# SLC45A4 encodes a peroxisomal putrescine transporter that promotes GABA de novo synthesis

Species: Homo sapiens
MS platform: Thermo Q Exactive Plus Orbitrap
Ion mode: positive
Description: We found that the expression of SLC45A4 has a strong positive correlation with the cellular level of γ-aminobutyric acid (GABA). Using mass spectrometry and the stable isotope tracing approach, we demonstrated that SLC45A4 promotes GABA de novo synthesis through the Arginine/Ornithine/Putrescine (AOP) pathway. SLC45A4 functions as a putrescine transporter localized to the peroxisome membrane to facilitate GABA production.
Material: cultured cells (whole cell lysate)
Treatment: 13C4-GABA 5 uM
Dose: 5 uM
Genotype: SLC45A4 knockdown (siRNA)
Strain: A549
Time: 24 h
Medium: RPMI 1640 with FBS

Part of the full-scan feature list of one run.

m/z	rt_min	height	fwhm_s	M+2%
368.264	7.79	3.1e4	43	-
358.200	7.79	3.0e4	38	-
237.196	7.79	3.0e4	49	-
229.067	7.79	4.0e4	14	-
157.109	7.79	3.1e4	2	-
175.119	7.80	1.1e5	23	-
171.076	7.80	5.0e4	13	-
193.049	7.80	4.1e4	11	-
540.188	7.80	3.7e4	6	-
343.153	7.81	2.0e5	356	-
336.310	7.81	4.2e4	84	-
344.136	7.81	1.5e5	14	-
174.047	7.81	9.0e4	13	-
157.054	7.81	8.8e4	10	-
526.236	7.81	5.3e4	9	-
547.211	7.81	4.6e4	12	-
259.154	7.81	4.2e4	100	-
292.284	7.81	4.2e4	87	-
293.195	7.81	4.1e4	107	-
256.069	7.81	3.4e4	5	-
197.059	7.82	2.3e5	18	-
351.147	7.82	1.4e5	14	-
519.213	7.82	1.2e5	10	-
105.068	7.82	7.4e4	10	-
338.117	7.82	6.4e4	14	-
513.194	7.82	5.5e4	12	-
352.163	7.82	5.1e4	11	-
398.297	7.82	4.9e4	16	-
328.159	7.82	4.4e4	14	-
203.091	7.82	4.1e4	48	-
238.166	7.82	3.4e4	42	-
621.748	7.82	3.3e4	3	-
711.257	7.82	3.3e4	9	-
273.253	7.82	3.2e4	5	-
152.098	7.82	1.7e5	13	-
330.181	7.82	7.8e4	8	-
148.073	7.82	5.1e4	13	-
106.075	7.82	4.9e4	10	-
522.720	7.82	4.3e4	5	-
710.251	7.82	4.3e4	9	-
